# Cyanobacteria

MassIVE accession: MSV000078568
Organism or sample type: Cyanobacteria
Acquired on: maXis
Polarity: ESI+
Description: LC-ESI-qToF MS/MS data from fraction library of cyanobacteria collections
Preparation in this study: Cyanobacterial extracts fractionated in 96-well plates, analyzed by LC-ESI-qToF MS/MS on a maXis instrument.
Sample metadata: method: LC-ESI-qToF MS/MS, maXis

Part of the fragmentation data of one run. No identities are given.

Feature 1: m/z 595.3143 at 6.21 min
{144.0616, 56}
{148.8677, 52}
{161.0915, 67}
{171.0596, 71}
{177.0125, 60}
{199.0892, 100}
{245.1535, 65}
{260.1135, 49}
{262.0971, 63}
{267.2243, 49}
{301.1507, 72}
{317.1081, 87}
{318.1179, 53}
{319.1203, 67}
{320.2187, 64}
{377.2496, 63}
{441.1303, 55}
{451.0519, 49}
{459.2912, 55}
{509.2807, 91}
{524.2391, 57}
{526.3161, 56}
{531.2598, 51}
{574.4127, 51}
{575.4479, 51}
{579.3827, 60}
{591.8870, 72}
{595.3191, 51}

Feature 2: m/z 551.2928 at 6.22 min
{103.0424, 10}
{120.0775, 10}
{135.0025, 14}
{148.0870, 12}
{149.1029, 13}
{153.1069, 10}
{159.0826, 10}
{162.0651, 10}
{168.9763, 10}
{177.0886, 100}
{178.0925, 10}
{235.0632, 12}
{248.0154, 10}
{254.9156, 10}
{259.1133, 10}
{287.1461, 10}
{316.0063, 11}
{465.2429, 14}
{466.2440, 13}
{470.2850, 13}
{498.2118, 10}
{505.3115, 12}
{505.7992, 12}
{524.2801, 10}
{535.8696, 10}
{547.4507, 10}
{548.2812, 15}
{549.2762, 19}

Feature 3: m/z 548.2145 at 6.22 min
{126.0677, 15}
{144.0568, 12}
{147.0477, 12}
{158.1079, 13}
{161.1168, 17}
{165.0858, 13}
{177.0892, 100}
{178.0908, 27}
{189.0513, 13}
{203.9990, 14}
{271.0826, 13}
{289.1828, 13}
{301.1432, 12}
{332.8813, 13}
{350.2472, 12}
{356.2063, 25}
{382.1773, 13}
{414.2398, 15}
{434.2828, 12}
{462.2317, 17}
{470.2030, 13}
{479.2416, 12}
{499.2382, 13}
{529.3753, 21}
{530.3911, 13}
{545.4089, 13}
{546.1950, 19}
{546.3134, 18}

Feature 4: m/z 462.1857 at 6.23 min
{139.0785, 15}
{149.0573, 37}
{150.0566, 14}
{151.0802, 14}
{161.1295, 15}
{163.1106, 15}
{166.0870, 15}
{173.1295, 19}
{187.0305, 58}
{216.1004, 18}
{278.0522, 18}
{278.2076, 100}
{279.2125, 14}
{280.2096, 14}
{307.2469, 15}
{329.0229, 18}
{399.1125, 18}
{399.7740, 17}
{401.3230, 16}
{402.4199, 15}
{402.8790, 14}
{406.2808, 15}
{418.2221, 18}
{425.7097, 23}
{426.2498, 21}
{442.3098, 15}
{460.2616, 18}
{460.3410, 16}

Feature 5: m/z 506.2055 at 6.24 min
{110.0635, 29}
{131.0874, 20}
{138.0869, 23}
{146.0218, 21}
{149.0968, 21}
{149.1301, 38}
{155.0674, 25}
{160.1158, 24}
{164.1063, 59}
{165.1187, 23}
{167.0114, 21}
{192.1104, 47}
{219.1177, 21}
{272.1396, 34}
{370.2683, 22}
{379.1884, 20}
{430.2910, 25}
{434.2348, 20}
{448.2569, 24}
{450.2628, 34}
{466.2663, 28}
{468.2627, 24}
{485.2540, 24}
{486.2246, 20}
{487.2326, 33}
{503.2571, 42}
{503.3011, 34}
{504.2430, 100}

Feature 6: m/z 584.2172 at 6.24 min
{133.1021, 27}
{149.0607, 30}
{159.1229, 24}
{161.0955, 100}
{166.0844, 23}
{173.0562, 32}
{184.0566, 24}
{203.1052, 29}
{226.9501, 23}
{243.0973, 86}
{281.1896, 28}
{294.1712, 26}
{300.8668, 23}
{301.1430, 41}
{302.1458, 28}
{303.1448, 38}
{357.1629, 44}
{364.1727, 81}
{380.1886, 29}
{437.2153, 23}
{470.2110, 27}
{505.3132, 31}
{526.2112, 27}
{529.2030, 29}
{556.2745, 27}
{566.2828, 23}
{581.3578, 31}
{584.2124, 35}

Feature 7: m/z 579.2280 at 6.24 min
{149.0596, 6}
{161.0563, 4}
{161.0937, 33}
{161.1169, 5}
{167.9692, 4}
{173.0379, 7}
{185.0350, 4}
{203.1048, 9}
{273.1424, 4}
{278.2612, 6}
{299.1953, 5}
{301.1401, 100}
{301.8927, 5}
{302.1427, 32}
{342.1842, 4}
{369.1397, 4}
{376.2650, 5}
{382.2009, 6}
{384.2418, 4}
{440.7086, 5}
{444.2116, 4}
{464.2210, 5}
{485.2014, 4}
{505.2402, 5}
{523.2604, 4}
{562.2878, 4}
{563.3133, 5}
{575.4052, 6}

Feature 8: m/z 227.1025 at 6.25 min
{82.9828, 62}
{91.0544, 46}
{109.1034, 77}
{121.0653, 100}
{129.9510, 50}
{139.0716, 48}
{158.9649, 66}
{161.1355, 98}
{162.0401, 68}
{163.9454, 59}
{165.0884, 50}
{181.9358, 51}
{183.9164, 52}
{184.9621, 55}
{196.1059, 59}

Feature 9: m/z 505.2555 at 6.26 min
{136.1123, 59}
{144.0737, 56}
{156.0857, 56}
{159.1219, 66}
{161.0993, 59}
{168.1087, 65}
{169.0904, 56}
{174.1049, 58}
{185.0406, 53}
{192.1045, 100}
{232.1260, 65}
{250.1888, 68}
{257.1158, 56}
{261.1674, 58}
{331.2433, 53}
{349.3769, 55}
{389.1956, 59}
{402.8514, 56}
{421.2185, 66}
{426.3055, 53}
{442.2935, 67}
{448.2588, 78}
{453.3034, 56}
{466.2686, 61}
{486.2291, 97}
{490.2352, 54}
{502.2483, 84}
{503.2495, 100}

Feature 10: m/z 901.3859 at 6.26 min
{177.1186, 2}
{199.0592, 2}
{278.2077, 4}
{279.2115, 2}
{302.1384, 2}
{375.2448, 2}
{396.8795, 2}
{404.2424, 2}
{440.2594, 2}
{454.2994, 2}
{460.2517, 2}
{461.2511, 2}
{462.2361, 100}
{462.4911, 2}
{462.8892, 2}
{463.2382, 34}
{464.2339, 30}
{465.2319, 11}
{466.2419, 3}
{466.2746, 5}
{468.1987, 2}
{507.3493, 2}
{544.2068, 2}
{548.2094, 3}
{551.2381, 2}
{552.2429, 2}
{622.2354, 2}
{625.6746, 2}

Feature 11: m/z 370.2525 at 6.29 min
{111.1183, 4}
{121.0633, 18}
{121.1026, 3}
{122.0635, 4}
{127.1462, 8}
{128.1542, 5}
{133.0850, 4}
{135.1231, 6}
{139.0718, 4}
{146.0677, 5}
{165.0377, 4}
{165.0895, 15}
{166.0924, 5}
{166.1104, 4}
{183.1134, 4}
{185.8645, 4}
{189.1256, 4}
{196.9764, 3}
{227.1279, 100}
{228.1292, 8}
{250.0601, 4}
{273.2497, 4}
{291.0984, 5}
{292.2265, 4}
{301.1677, 4}
{330.0494, 5}
{355.2630, 4}
{358.2959, 4}

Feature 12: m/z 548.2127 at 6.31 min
{105.0682, 10}
{109.0537, 12}
{121.0654, 11}
{133.0817, 10}
{147.0783, 11}
{149.1280, 11}
{159.0781, 21}
{160.0810, 10}
{165.0889, 10}
{175.1122, 10}
{187.1083, 20}
{188.1583, 11}
{205.1230, 100}
{206.1239, 14}
{281.1136, 10}
{287.1504, 11}
{288.9198, 10}
{294.1209, 21}
{296.1237, 14}
{305.2283, 10}
{380.0344, 11}
{382.1728, 20}
{384.1726, 12}
{493.9015, 10}
{529.3810, 17}
{529.3914, 15}
{545.3462, 11}
{546.3937, 14}

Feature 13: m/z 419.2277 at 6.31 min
{98.0710, 59}
{105.0682, 67}
{113.0606, 59}
{121.1026, 67}
{131.0832, 60}
{133.0863, 56}
{141.0616, 77}
{150.0259, 63}
{162.0885, 60}
{171.1226, 67}
{190.1258, 58}
{214.1341, 58}
{227.1257, 77}
{231.1362, 56}
{237.1582, 60}
{240.1520, 56}
{265.1457, 100}
{291.1324, 68}
{298.1267, 60}
{316.1099, 88}
{317.1733, 62}
{321.2352, 77}
{341.2105, 96}
{343.2227, 56}
{351.8998, 58}
{383.1399, 70}
{386.2657, 59}
{415.8665, 70}

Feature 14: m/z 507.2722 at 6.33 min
{109.0639, 43}
{164.1083, 37}
{226.0758, 39}
{226.9546, 34}
{228.1778, 36}
{230.1054, 41}
{244.1300, 45}
{259.0527, 40}
{259.1296, 41}
{267.2181, 46}
{275.1569, 35}
{298.1605, 39}
{305.1791, 42}
{347.1972, 41}
{368.1238, 42}
{375.2492, 71}
{387.4586, 36}
{404.8106, 37}
{421.2213, 67}
{422.2154, 39}
{427.0164, 36}
{430.1942, 36}
{437.7358, 41}
{471.5377, 36}
{474.5409, 37}
{488.2613, 48}
{504.2744, 42}
{505.3168, 100}

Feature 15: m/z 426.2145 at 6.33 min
{138.8488, 33}
{147.1275, 40}
{152.1068, 37}
{153.0924, 36}
{169.0402, 42}
{173.1322, 35}
{212.9968, 36}
{227.1274, 52}
{227.1789, 38}
{228.1267, 34}
{247.1298, 40}
{251.1129, 64}
{267.1400, 44}
{282.1248, 40}
{287.1903, 33}
{288.9292, 39}
{324.3374, 42}
{334.2043, 33}
{343.2225, 100}
{365.0990, 40}
{376.2459, 42}
{382.1428, 33}
{392.2334, 56}
{394.2400, 52}
{394.2677, 37}
{395.2376, 51}
{410.2974, 43}
{424.2585, 49}

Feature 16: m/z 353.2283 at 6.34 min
{93.0320, 6}
{94.9106, 8}
{103.0526, 7}
{109.0972, 7}
{121.0634, 30}
{127.1458, 5}
{132.0529, 5}
{133.0847, 6}
{147.0759, 6}
{150.0695, 6}
{163.1133, 6}
{165.0630, 6}
{165.0899, 51}
{166.0904, 8}
{207.1401, 5}
{209.1178, 12}
{217.8708, 5}
{227.1268, 100}
{227.9675, 6}
{228.1331, 10}
{235.0972, 6}
{235.1245, 7}
{248.2195, 6}
{250.2045, 6}
{288.1251, 8}
{289.0918, 8}
{313.2892, 5}
{351.2985, 6}

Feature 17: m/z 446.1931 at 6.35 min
{122.1422, 17}
{165.0856, 14}
{182.7790, 16}
{199.1064, 13}
{229.8664, 13}
{248.1310, 16}
{263.1866, 15}
{268.1289, 13}
{269.1920, 19}
{278.9980, 15}
{279.2289, 13}
{296.0745, 13}
{302.9370, 19}
{311.9340, 13}
{338.2202, 14}
{353.0322, 17}
{371.2100, 17}
{375.2497, 100}
{376.2509, 51}
{393.8638, 14}
{394.2328, 25}
{396.2405, 13}
{412.2559, 22}
{427.2785, 13}
{428.2106, 27}
{429.2090, 15}
{443.3451, 19}
{444.5242, 13}

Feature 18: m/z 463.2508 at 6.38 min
{115.0574, 54}
{127.0344, 100}
{130.0277, 78}
{147.0474, 69}
{149.0617, 69}
{149.0933, 53}
{155.0677, 68}
{155.1098, 55}
{157.1035, 56}
{162.0523, 50}
{172.0887, 53}
{196.9783, 56}
{200.1014, 71}
{239.1713, 51}
{271.1738, 69}
{276.8882, 55}
{285.0859, 58}
{290.1286, 62}
{317.1811, 58}
{337.1808, 58}
{355.8843, 59}
{381.2888, 54}
{385.2290, 54}
{387.1638, 51}
{429.7000, 67}
{455.0489, 63}
{460.2399, 76}
{461.2529, 73}

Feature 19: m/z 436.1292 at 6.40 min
{161.0965, 33}
{164.1131, 37}
{181.0696, 54}
{196.0637, 43}
{219.0615, 31}
{227.1272, 57}
{239.0178, 33}
{242.1130, 37}
{260.1390, 34}
{277.1487, 33}
{289.1251, 32}
{303.1516, 33}
{304.1685, 32}
{321.1591, 33}
{328.1498, 33}
{374.2585, 34}
{375.2463, 37}
{380.7393, 36}
{391.2214, 47}
{412.2213, 34}
{413.2238, 33}
{416.1913, 100}
{418.1240, 36}
{418.2039, 36}
{420.2627, 34}
{421.2831, 36}
{433.3543, 39}
{434.2328, 53}

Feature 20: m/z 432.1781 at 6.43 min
{109.0617, 49}
{111.0781, 70}
{148.8409, 47}
{162.0500, 47}
{176.0857, 54}
{199.0673, 49}
{206.1244, 71}
{227.1273, 100}
{228.1310, 57}
{238.1369, 69}
{240.1172, 80}
{251.1681, 65}
{258.1404, 52}
{259.1388, 55}
{276.1641, 68}
{286.1590, 56}
{288.9324, 57}
{303.1798, 57}
{377.1954, 60}
{378.2173, 47}
{393.2800, 49}
{411.2807, 48}
{414.1944, 77}
{416.1942, 87}
{417.2133, 57}
{422.2720, 78}
{429.3223, 48}
{430.1834, 55}

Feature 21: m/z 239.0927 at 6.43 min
{52.9544, 8}
{100.9865, 6}
{106.0409, 7}
{134.0721, 12}
{135.0834, 6}
{138.0409, 7}
{160.9893, 8}
{163.0063, 6}
{180.9760, 8}
{191.0360, 15}
{196.1117, 36}
{198.1364, 9}
{203.0962, 8}
{205.1167, 60}
{205.1914, 8}
{205.9987, 8}
{206.1216, 12}
{207.1111, 7}
{213.7696, 8}
{214.1202, 100}
{215.1279, 7}
{217.1223, 6}
{223.0343, 8}
{223.0967, 7}
{223.1205, 6}
{223.2127, 6}
{224.0815, 6}
{224.1292, 6}

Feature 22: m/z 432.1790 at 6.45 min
{110.0677, 11}
{113.0920, 13}
{127.1468, 14}
{133.0860, 12}
{135.0048, 12}
{150.0133, 12}
{176.0872, 14}
{178.1260, 14}
{192.1084, 12}
{193.1495, 11}
{199.1572, 12}
{213.1256, 11}
{227.1252, 100}
{241.1359, 11}
{256.1433, 12}
{282.0710, 12}
{371.1607, 15}
{375.2483, 13}
{376.2610, 13}
{378.2338, 13}
{388.1909, 13}
{404.2459, 15}
{414.1929, 15}
{416.2078, 11}
{429.3260, 25}
{430.2255, 15}
{430.3754, 15}
{430.6748, 12}

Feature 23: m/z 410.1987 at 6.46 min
{101.0206, 8}
{121.0644, 14}
{133.0802, 8}
{136.0781, 7}
{140.1128, 8}
{155.0242, 49}
{156.0313, 8}
{157.0223, 23}
{158.0267, 7}
{164.1184, 7}
{165.1574, 7}
{172.0510, 36}
{174.0464, 20}
{175.0496, 11}
{222.1943, 8}
{227.1265, 36}
{228.1307, 17}
{250.1774, 9}
{269.1206, 8}
{291.2267, 8}
{321.1023, 9}
{328.2005, 7}
{331.2265, 10}
{378.2189, 100}
{379.2249, 62}
{380.2162, 44}
{392.1604, 7}
{407.7352, 12}

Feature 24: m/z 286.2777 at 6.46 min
{109.1012, 58}
{114.0334, 55}
{146.1011, 56}
{150.1328, 93}
{151.1144, 59}
{154.9070, 48}
{213.1563, 59}
{223.8999, 42}
{225.0984, 51}
{232.0833, 58}
{235.0266, 50}
{243.2290, 41}
{245.1473, 58}
{247.2452, 48}
{253.0163, 68}
{253.0511, 42}
{263.1096, 41}
{265.9022, 67}
{266.2462, 42}
{268.2368, 53}
{268.2955, 51}
{271.1907, 42}
{284.2556, 38}
{284.3244, 100}

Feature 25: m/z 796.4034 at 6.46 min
{290.1445, 2}
{295.1889, 1}
{350.1814, 1}
{375.2488, 72}
{376.2520, 17}
{377.2528, 4}
{443.2326, 1}
{444.2252, 11}
{445.2298, 5}
{446.2410, 100}
{447.2454, 29}
{448.2400, 24}
{449.2428, 5}
{449.3476, 1}

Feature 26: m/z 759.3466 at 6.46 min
{177.0840, 15}
{203.1020, 14}
{255.0554, 13}
{286.0750, 18}
{288.9393, 17}
{294.0551, 15}
{331.2099, 14}
{340.1408, 18}
{375.2504, 24}
{377.2612, 25}
{377.9649, 17}
{391.2153, 14}
{414.8516, 13}
{435.2080, 17}
{447.1307, 16}
{450.2537, 15}
{497.2043, 16}
{511.1832, 13}
{524.2408, 17}
{525.2404, 20}
{578.9135, 20}
{629.7665, 19}
{632.3304, 100}
{633.3280, 41}
{645.3705, 15}
{686.0549, 16}
{711.1282, 14}
{731.4494, 16}

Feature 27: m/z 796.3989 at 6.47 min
{78.0205, 1}
{216.1181, 1}
{249.1105, 1}
{267.0360, 1}
{278.2183, 1}
{345.2387, 1}
{353.2141, 1}
{375.2502, 100}
{376.2517, 21}
{377.2539, 4}
{393.1741, 1}
{407.3726, 1}
{415.6669, 1}
{443.0678, 1}
{443.2499, 1}
{444.2244, 24}
{444.7363, 1}
{445.2284, 5}
{445.8405, 1}
{446.2416, 57}
{447.2436, 20}
{448.2410, 16}
{449.2417, 2}
{450.2373, 1}
{480.8464, 1}
{618.8005, 1}
{648.2302, 1}
{794.4135, 1}

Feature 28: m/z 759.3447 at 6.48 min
{122.0963, 14}
{200.1048, 13}
{257.1140, 13}
{269.1013, 12}
{313.2011, 11}
{329.0484, 12}
{331.1885, 13}
{352.8926, 12}
{353.2702, 15}
{354.2020, 14}
{359.2677, 13}
{370.2073, 12}
{375.2505, 26}
{376.2532, 22}
{397.1966, 12}
{403.1749, 16}
{413.2932, 17}
{442.1888, 11}
{522.2554, 12}
{567.3253, 13}
{630.8062, 11}
{632.3314, 100}
{633.3207, 27}
{634.3669, 20}
{645.3763, 15}
{646.3592, 13}
{651.7760, 11}
{699.8460, 13}

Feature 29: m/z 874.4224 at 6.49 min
{207.0163, 8}
{208.0234, 4}
{209.0142, 4}
{226.9622, 4}
{227.1301, 4}
{267.0402, 5}
{269.0318, 4}
{269.1046, 4}
{278.2064, 27}
{279.2070, 7}
{375.2491, 100}
{376.2488, 37}
{377.2584, 10}
{386.2690, 4}
{437.1116, 4}
{444.2305, 5}
{450.8243, 4}
{522.2573, 71}
{523.2626, 28}
{524.2542, 10}
{525.2668, 4}
{526.1138, 5}
{526.2567, 4}
{540.2177, 4}
{589.0449, 4}
{640.0748, 4}
{659.2389, 4}
{804.1999, 4}

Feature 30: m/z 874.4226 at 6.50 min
{178.0890, 5}
{207.0155, 5}
{264.0369, 6}
{267.0395, 5}
{267.0685, 5}
{269.0336, 5}
{278.2070, 28}
{279.2134, 5}
{288.9260, 6}
{313.2116, 5}
{341.2171, 7}
{360.9101, 5}
{375.2497, 100}
{376.2529, 17}
{377.2529, 13}
{408.2445, 6}
{430.9354, 5}
{454.2060, 6}
{460.2004, 5}
{467.2915, 5}
{520.2974, 7}
{522.2554, 48}
{523.2615, 21}
{524.2535, 14}
{525.2993, 5}
{662.1641, 5}
{851.1213, 6}
{872.3931, 5}

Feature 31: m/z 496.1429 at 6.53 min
{96.0888, 75}
{146.0578, 68}
{148.9916, 63}
{149.9890, 55}
{200.0458, 57}
{226.9560, 51}
{232.0257, 59}
{242.0513, 62}
{261.1125, 55}
{266.0742, 58}
{269.1827, 78}
{288.9291, 80}
{322.9655, 62}
{342.1989, 62}
{347.1894, 57}
{351.2547, 62}
{357.7906, 51}
{359.0525, 50}
{404.4740, 72}
{418.2180, 54}
{433.9057, 62}
{437.1819, 58}
{437.2651, 53}
{438.1776, 57}
{439.1727, 59}
{457.3532, 57}
{494.4088, 54}
{494.5614, 100}

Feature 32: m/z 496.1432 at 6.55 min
{121.0983, 64}
{140.1054, 78}
{165.0961, 55}
{190.9025, 63}
{213.1622, 57}
{252.1120, 57}
{259.0813, 62}
{279.1913, 70}
{294.8780, 61}
{326.2211, 75}
{334.1459, 59}
{335.2343, 70}
{344.6768, 54}
{360.8720, 58}
{366.1995, 54}
{372.2657, 62}
{383.0999, 57}
{391.7745, 54}
{436.1729, 96}
{437.1750, 57}
{438.1695, 100}
{439.1770, 59}
{440.1718, 93}
{443.9391, 62}
{448.1622, 64}
{450.1103, 55}
{494.2261, 54}
{494.2806, 67}

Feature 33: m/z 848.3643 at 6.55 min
{149.0919, 1}
{203.1474, 1}
{357.0083, 1}
{370.2859, 1}
{375.2503, 100}
{375.3102, 2}
{376.2527, 24}
{377.2585, 3}
{436.1760, 3}
{438.1715, 3}
{439.1691, 2}
{496.1966, 29}
{497.1986, 5}
{498.1954, 17}
{499.1964, 6}
{500.1899, 4}
{807.9898, 1}

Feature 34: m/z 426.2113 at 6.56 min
{109.0971, 7}
{150.0889, 8}
{151.0240, 7}
{161.0992, 7}
{161.1371, 8}
{168.0552, 13}
{169.0404, 63}
{170.0443, 15}
{171.0387, 20}
{186.0674, 31}
{197.0764, 14}
{214.1060, 8}
{216.1004, 7}
{227.1252, 8}
{249.1417, 7}
{273.1274, 8}
{321.2201, 8}
{339.2285, 8}
{343.2397, 7}
{356.2618, 7}
{387.2782, 7}
{392.2321, 100}
{393.2412, 36}
{394.2349, 42}
{395.2332, 9}
{397.6723, 8}
{423.2337, 7}
{424.2608, 33}

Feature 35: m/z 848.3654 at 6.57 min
{375.2499, 100}
{376.2510, 18}
{377.2562, 6}
{436.1744, 2}
{438.1714, 2}
{496.1978, 30}
{497.1994, 8}
{498.1949, 16}
{499.1965, 4}
{500.1929, 2}

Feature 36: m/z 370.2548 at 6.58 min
{89.0567, 4}
{103.0525, 4}
{121.0642, 14}
{122.0655, 6}
{127.1446, 4}
{133.0864, 3}
{139.0756, 4}
{147.0835, 5}
{161.0992, 4}
{162.0654, 4}
{165.0883, 14}
{166.0936, 4}
{169.1187, 4}
{183.0700, 4}
{183.1012, 8}
{190.0074, 4}
{225.1910, 4}
{227.0677, 4}
{227.1273, 100}
{228.1305, 11}
{256.8987, 3}
{256.9816, 3}
{291.2359, 4}
{331.2245, 4}
{339.2975, 4}
{350.2511, 3}
{352.3066, 5}
{353.2667, 11}

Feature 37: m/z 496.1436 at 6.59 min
{179.1461, 25}
{185.0351, 23}
{239.2366, 24}
{279.0219, 24}
{284.1368, 25}
{292.9237, 26}
{301.2778, 29}
{315.0524, 23}
{362.9389, 31}
{367.1487, 24}
{369.1055, 33}
{387.0670, 25}
{397.1014, 26}
{415.2573, 23}
{419.1832, 24}
{424.2825, 24}
{428.3454, 24}
{429.2889, 30}
{434.6607, 26}
{436.1774, 35}
{437.2219, 29}
{438.1732, 34}
{439.1672, 25}
{459.3513, 24}
{461.2467, 35}
{484.2686, 24}
{493.2694, 27}
{494.5524, 100}

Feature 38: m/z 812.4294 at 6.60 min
{158.9699, 4}
{220.9328, 5}
{226.9412, 3}
{245.1538, 5}
{292.3553, 5}
{305.9755, 5}
{363.1953, 7}
{364.1882, 6}
{368.1734, 4}
{371.1994, 4}
{375.2500, 74}
{376.2519, 21}
{377.2499, 4}
{378.2593, 8}
{446.2298, 4}
{460.2593, 16}
{461.2605, 10}
{462.2374, 100}
{463.2417, 18}
{464.2365, 15}
{465.2453, 10}
{466.2727, 4}
{667.8646, 4}
{685.4563, 3}
{717.3981, 4}
{725.0230, 4}
{731.4232, 3}
{809.3953, 5}

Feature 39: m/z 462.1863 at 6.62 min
{125.0980, 7}
{127.0348, 6}
{173.0982, 6}
{212.1614, 6}
{267.3352, 6}
{278.2069, 11}
{293.9906, 6}
{362.1834, 10}
{363.7924, 6}
{375.2577, 5}
{376.2498, 9}
{377.8996, 7}
{381.2975, 13}
{381.3459, 6}
{384.1740, 5}
{385.0850, 7}
{387.1767, 5}
{387.2785, 7}
{396.8002, 6}
{400.2081, 5}
{400.2479, 6}
{406.2249, 5}
{415.1844, 6}
{429.2272, 6}
{432.2623, 6}
{445.3743, 6}
{453.2737, 7}
{460.2581, 100}

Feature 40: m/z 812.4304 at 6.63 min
{163.1717, 4}
{225.1524, 4}
{259.1584, 5}
{260.1940, 4}
{278.2183, 5}
{291.2304, 4}
{298.9099, 4}
{309.1613, 4}
{362.1862, 4}
{363.1740, 6}
{364.1758, 4}
{375.2493, 100}
{376.2520, 32}
{377.2606, 8}
{401.2317, 5}
{434.2668, 5}
{446.2427, 4}
{460.2555, 19}
{461.2609, 12}
{462.2413, 35}
{463.2462, 15}
{463.3687, 4}
{464.2315, 10}
{497.1960, 4}
{643.0533, 4}
{657.1461, 4}
{810.4299, 4}
{810.5682, 4}

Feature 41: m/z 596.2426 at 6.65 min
{131.0462, 34}
{148.0556, 39}
{161.0840, 38}
{205.1060, 33}
{216.1389, 79}
{226.0832, 39}
{229.0741, 34}
{229.1012, 59}
{232.0913, 61}
{242.1627, 34}
{244.1291, 70}
{251.0106, 48}
{267.1300, 33}
{275.1731, 36}
{286.3162, 53}
{295.1411, 68}
{331.7424, 38}
{333.1681, 43}
{333.2444, 61}
{349.2266, 54}
{365.2050, 37}
{376.2494, 39}
{393.2219, 100}
{394.2184, 57}
{398.1563, 33}
{417.1566, 39}
{465.6838, 38}
{579.3013, 39}

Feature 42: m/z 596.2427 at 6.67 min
{120.0907, 20}
{131.0512, 43}
{149.1520, 18}
{179.0888, 19}
{186.0921, 20}
{216.1380, 55}
{225.0926, 17}
{232.0892, 56}
{244.1338, 100}
{257.1603, 19}
{267.1219, 18}
{277.1671, 18}
{279.1748, 18}
{282.1247, 18}
{293.2098, 19}
{294.9328, 24}
{309.1589, 19}
{333.2374, 48}
{335.1652, 20}
{349.2209, 39}
{350.2270, 22}
{365.2224, 22}
{376.0104, 22}
{393.2122, 37}
{452.6891, 20}
{526.3007, 18}
{556.3555, 18}
{594.3168, 28}

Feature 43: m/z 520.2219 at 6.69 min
{180.0195, 62}
{186.1249, 62}
{229.1408, 73}
{251.1719, 60}
{252.1757, 100}
{253.1719, 73}
{271.2699, 60}
{287.1400, 60}
{295.1280, 63}
{296.1920, 70}
{311.1660, 65}
{330.8196, 87}
{348.1609, 75}
{350.1660, 78}
{366.1722, 78}
{417.1128, 60}
{433.6786, 76}
{449.2209, 81}
{450.2378, 67}
{452.1861, 59}
{454.2532, 56}
{463.1978, 62}
{468.8116, 60}
{480.5241, 67}
{481.3313, 65}
{508.7445, 76}
{517.3653, 44}
{518.2770, 65}

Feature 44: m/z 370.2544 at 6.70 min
{93.0686, 6}
{102.1357, 6}
{111.1162, 7}
{121.0641, 21}
{133.0826, 11}
{142.0818, 6}
{147.0794, 7}
{160.1312, 6}
{163.1592, 6}
{165.0884, 15}
{166.0847, 6}
{187.1143, 6}
{196.1060, 7}
{209.1208, 8}
{227.1270, 100}
{228.1305, 27}
{229.1709, 8}
{235.1034, 7}
{238.2285, 7}
{268.2569, 6}
{273.1838, 8}
{285.1408, 6}
{309.9003, 6}
{330.7111, 7}
{353.2681, 16}
{354.2721, 7}
{359.1889, 9}
{367.2854, 12}

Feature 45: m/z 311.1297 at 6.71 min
{113.0583, 7}
{117.0576, 7}
{135.1183, 9}
{146.8912, 9}
{172.1102, 6}
{217.7505, 8}
{219.1120, 6}
{223.7693, 7}
{230.0481, 6}
{235.0971, 7}
{237.2179, 29}
{238.2284, 7}
{249.9309, 8}
{251.1604, 100}
{251.2127, 6}
{252.1658, 20}
{259.1457, 6}
{260.1524, 6}
{263.1519, 7}
{263.2714, 6}
{265.1731, 7}
{268.1231, 7}
{272.3017, 8}
{280.1033, 6}
{281.2833, 7}
{285.1382, 6}
{309.1631, 11}
{309.2349, 6}

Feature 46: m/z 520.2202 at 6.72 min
{111.0427, 65}
{116.0652, 93}
{121.0324, 78}
{133.0861, 73}
{135.1137, 75}
{188.9750, 65}
{199.1210, 80}
{257.1732, 65}
{267.9700, 65}
{292.8932, 65}
{343.0169, 67}
{348.1693, 70}
{349.2059, 80}
{373.2341, 80}
{390.9326, 72}
{418.1534, 78}
{424.3114, 92}
{440.2414, 90}
{442.2308, 73}
{452.2069, 98}
{459.3388, 73}
{475.1871, 87}
{477.1191, 70}
{493.2952, 75}
{498.3058, 100}
{502.2755, 67}
{518.3065, 70}
{518.6016, 83}

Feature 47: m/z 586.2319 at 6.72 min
{115.0749, 43}
{135.0050, 47}
{135.0790, 52}
{175.1119, 52}
{205.1231, 81}
{206.1265, 60}
{226.9563, 65}
{228.1148, 47}
{247.0861, 46}
{266.1038, 47}
{276.8693, 51}
{279.1949, 43}
{311.1686, 100}
{329.0702, 47}
{356.1708, 54}
{359.1773, 72}
{360.1850, 53}
{361.2165, 46}
{366.2101, 45}
{368.1545, 58}
{375.2510, 52}
{378.3678, 60}
{384.1408, 49}
{432.2045, 43}
{452.8969, 49}
{540.2687, 49}
{584.2305, 71}
{584.2872, 60}

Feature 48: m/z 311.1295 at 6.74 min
{137.1263, 6}
{141.0898, 7}
{141.9585, 7}
{154.9666, 7}
{156.1528, 6}
{177.1663, 7}
{178.0068, 11}
{195.1375, 8}
{205.0664, 10}
{207.0285, 6}
{230.9574, 8}
{237.2241, 11}
{239.2398, 10}
{247.0892, 8}
{250.2550, 8}
{251.1604, 100}
{252.1620, 26}
{260.7753, 6}
{266.1297, 7}
{266.1525, 8}
{267.1304, 8}
{274.1447, 6}
{285.1910, 9}
{287.2039, 7}
{298.1056, 6}
{301.9483, 6}
{309.1718, 8}
{309.2065, 7}

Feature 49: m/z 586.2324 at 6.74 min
{158.0657, 31}
{205.1205, 74}
{206.0777, 45}
{206.1230, 30}
{226.9503, 43}
{245.1152, 63}
{248.0096, 30}
{296.1713, 29}
{298.0610, 36}
{310.9903, 33}
{346.2267, 31}
{359.1734, 30}
{360.1896, 29}
{364.1699, 100}
{365.1828, 34}
{375.1431, 30}
{389.2754, 39}
{441.2928, 59}
{460.3073, 31}
{466.6683, 35}
{472.2324, 48}
{503.2914, 31}
{504.3080, 35}
{558.2676, 30}
{571.7510, 35}
{583.2138, 83}
{584.2229, 30}
{586.2376, 53}

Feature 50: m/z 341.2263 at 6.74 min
{97.9940, 43}
{105.0701, 45}
{109.0972, 55}
{137.0914, 72}
{140.9598, 52}
{156.1354, 50}
{211.1165, 56}
{221.0750, 47}
{230.1085, 55}
{247.2425, 48}
{251.2380, 45}
{266.9353, 41}
{281.1332, 52}
{295.9727, 53}
{301.1320, 48}
{305.0471, 60}
{307.8684, 49}
{322.3125, 100}
{339.1696, 42}

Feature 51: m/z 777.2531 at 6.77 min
{164.0651, 9}
{168.1121, 17}
{169.1086, 12}
{262.9132, 11}
{334.9579, 10}
{335.1580, 10}
{335.2639, 11}
{351.1541, 19}
{368.0561, 13}
{389.2647, 11}
{449.2478, 11}
{464.2466, 25}
{474.1339, 10}
{481.1383, 16}
{509.2919, 12}
{551.1736, 100}
{552.1749, 36}
{553.1693, 100}
{554.1745, 23}
{592.2947, 10}
{664.2567, 46}
{665.2493, 11}
{666.2508, 30}
{667.2585, 21}
{729.6652, 12}
{743.4890, 10}
{760.9510, 10}
{775.4434, 12}
